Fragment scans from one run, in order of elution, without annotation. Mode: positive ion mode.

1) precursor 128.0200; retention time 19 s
{"peak_list": [[82.014, 150], [85.963, 38], [86.993, 812], [96.989, 37], [100.023, 168], [101.018, 41], [103.975, 51], [105.004, 830], [107.001, 38], [110.082, 40], [113.034, 31], [118.036, 168], [119.030, 54], [123.014, 999], [124.015, 91], [125.012, 57], [128.017, 36]]}

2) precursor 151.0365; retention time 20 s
{"peak_list": [[82.014, 119], [85.948, 31], [86.993, 803], [96.990, 151], [100.025, 412], [105.003, 999], [106.004, 105], [107.071, 31], [109.084, 36], [110.008, 36], [111.042, 36], [116.986, 36], [118.036, 413], [123.014, 749], [124.015, 46], [125.013, 69], [125.037, 31], [128.022, 190], [135.033, 35], [146.030, 207], [147.034, 38]]}

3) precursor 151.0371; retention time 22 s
{"peak_list": [[77.007, 48], [77.941, 69], [79.050, 50], [82.014, 326], [83.013, 85], [86.993, 723], [87.996, 60], [88.990, 110], [89.951, 66], [94.039, 48], [96.990, 174], [98.988, 55], [99.934, 66], [100.023, 330], [101.006, 78], [102.056, 48], [105.004, 999], [106.002, 98], [107.004, 150], [110.005, 66], [110.035, 186], [112.007, 60], [116.983, 48], [117.946, 50], [118.035, 609], [120.039, 76], [122.034, 67], [123.015, 939], [124.013, 57], [128.019, 468], [129.000, 57], [131.021, 53], [133.036, 85], [135.037, 66], [137.033, 52], [146.030, 133]]}

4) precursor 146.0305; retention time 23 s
{"peak_list": [[82.014, 60], [84.045, 999], [84.081, 234], [84.961, 90], [85.029, 116], [85.046, 80], [86.941, 41], [86.993, 45], [87.042, 142], [100.025, 57], [101.018, 50], [101.069, 47], [102.008, 56], [102.057, 60], [105.002, 105], [112.106, 69], [114.970, 42], [118.034, 41], [119.032, 95], [123.010, 170], [124.013, 44], [128.064, 35], [130.051, 209], [130.088, 56], [132.071, 33], [136.044, 48], [137.042, 152], [138.100, 30]]}

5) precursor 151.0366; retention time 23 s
{"peak_list": [[81.015, 73], [82.014, 406], [82.040, 95], [83.015, 73], [86.994, 999], [87.025, 73], [87.996, 61], [88.989, 61], [94.973, 40], [96.984, 65], [97.006, 61], [100.025, 194], [105.003, 824], [106.002, 79], [106.999, 69], [108.079, 73], [109.994, 87], [110.009, 153], [110.035, 63], [118.035, 301], [119.038, 55], [123.014, 870], [124.019, 131], [128.021, 448], [129.022, 42], [135.024, 65], [135.989, 48], [141.052, 44], [146.031, 210]]}

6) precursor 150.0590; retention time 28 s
{"peak_list": [[75.025, 145], [78.996, 101], [82.014, 119], [84.040, 114], [84.961, 766], [85.010, 286], [86.993, 255], [88.993, 114], [89.953, 70], [91.053, 123], [92.899, 158], [94.973, 53], [99.002, 145], [100.025, 246], [102.972, 999], [103.025, 176], [104.964, 154], [105.003, 379], [105.054, 150], [107.071, 141], [108.084, 233], [108.959, 123], [110.975, 141], [118.035, 290], [120.978, 176], [122.975, 163], [123.012, 339], [124.009, 114], [124.078, 110], [128.047, 92], [135.016, 119], [136.954, 370], [145.002, 62], [146.030, 418], [147.028, 176]]}

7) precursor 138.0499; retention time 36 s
{"peak_list": [[82.038, 197], [83.051, 112], [94.043, 163], [95.073, 102], [110.036, 999], [110.145, 32], [111.038, 275], [112.050, 85], [119.038, 748], [120.081, 90], [138.049, 346]]}

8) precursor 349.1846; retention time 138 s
{"peak_list": [[82.072, 75], [85.081, 98], [86.097, 79], [92.058, 115], [97.064, 109], [101.073, 104], [105.046, 166], [109.073, 134], [110.032, 72], [111.039, 168], [115.040, 79], [120.083, 192], [121.070, 85], [121.090, 155], [122.081, 75], [123.065, 77], [123.079, 85], [131.049, 85], [134.076, 79], [137.046, 72], [137.086, 145], [151.076, 102], [155.087, 75], [169.012, 102], [175.039, 92], [180.098, 72], [181.089, 98], [187.145, 77], [189.123, 79], [213.107, 143], [215.057, 85], [225.067, 87], [243.114, 81], [297.709, 83], [304.203, 79], [349.182, 999]]}

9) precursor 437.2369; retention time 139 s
{"peak_list": [[79.055, 84], [84.044, 43], [84.080, 56], [86.096, 82], [87.100, 49], [91.054, 75], [98.987, 60], [103.048, 35], [104.106, 39], [109.064, 42], [110.078, 48], [120.081, 111], [123.097, 52], [124.063, 46], [125.077, 42], [130.091, 43], [131.087, 47], [133.065, 42], [136.084, 56], [138.092, 56], [147.082, 59], [155.041, 52], [157.069, 35], [157.109, 44], [158.977, 53], [161.064, 45], [167.060, 48], [184.072, 123], [199.090, 35], [216.140, 36], [254.139, 36], [277.140, 42], [295.159, 45], [338.193, 42], [362.738, 42], [437.238, 999]]}

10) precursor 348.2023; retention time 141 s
{"peak_list": [[79.053, 865], [80.049, 369], [81.073, 361], [84.082, 529], [85.064, 445], [87.043, 747], [95.049, 999], [95.086, 630], [96.045, 773], [115.074, 336], [119.988, 428], [123.074, 512], [124.077, 336], [126.089, 336], [129.056, 411], [136.060, 966], [137.055, 630], [139.085, 403], [145.103, 579], [148.053, 361], [151.097, 445], [159.099, 411], [183.103, 638], [188.147, 512], [189.098, 344], [189.117, 378], [194.941, 420], [207.037, 344], [209.154, 495], [241.085, 395], [246.114, 369], [256.116, 378], [276.977, 378], [287.085, 386], [303.185, 353], [319.167, 361]]}

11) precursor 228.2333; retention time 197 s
{"peak_list": [[81.075, 92], [89.079, 80], [90.949, 92], [102.093, 210], [109.100, 95], [117.072, 83], [119.963, 92], [123.082, 83], [130.066, 86], [171.104, 100], [184.209, 83], [186.099, 92], [191.111, 77], [197.094, 83], [228.235, 999]]}

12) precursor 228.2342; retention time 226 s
{"peak_list": [[82.074, 118], [83.085, 135], [84.080, 95], [86.054, 115], [86.096, 108], [95.087, 111], [98.058, 149], [108.947, 162], [118.944, 105], [119.962, 101], [131.088, 111], [132.979, 64], [136.955, 138], [157.987, 108], [163.936, 81], [166.986, 128], [177.957, 122], [210.222, 159], [225.276, 142], [228.235, 999]]}

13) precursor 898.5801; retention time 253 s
{"peak_list": [[86.096, 191], [125.001, 135], [184.074, 999], [185.077, 54]]}

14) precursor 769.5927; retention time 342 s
{"peak_list": [[86.097, 245], [125.001, 193], [184.075, 999], [185.078, 64]]}

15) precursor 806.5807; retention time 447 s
{"peak_list": [[86.097, 220], [125.001, 180], [184.075, 999], [185.079, 37]]}

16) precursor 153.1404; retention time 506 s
{"peak_list": [[84.081, 94], [96.080, 76], [98.087, 103], [125.111, 109], [153.139, 999]]}

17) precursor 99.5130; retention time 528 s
{"peak_list": [[85.503, 216], [97.009, 999]]}

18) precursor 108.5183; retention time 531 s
{"peak_list": [[74.986, 109], [88.005, 254], [92.946, 160], [93.060, 86], [94.012, 81], [97.011, 999], [97.104, 150], [98.008, 92], [99.947, 79], [106.015, 737], [107.014, 229]]}

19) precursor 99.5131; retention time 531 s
{"peak_list": [[93.955, 201], [94.947, 112], [97.010, 999]]}

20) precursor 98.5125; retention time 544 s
{"peak_list": [[87.004, 634], [87.998, 461], [90.947, 999], [93.006, 634]]}

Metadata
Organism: Mus musculus
Instrument: maXis
Health: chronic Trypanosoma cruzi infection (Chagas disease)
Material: heart tissue
Study: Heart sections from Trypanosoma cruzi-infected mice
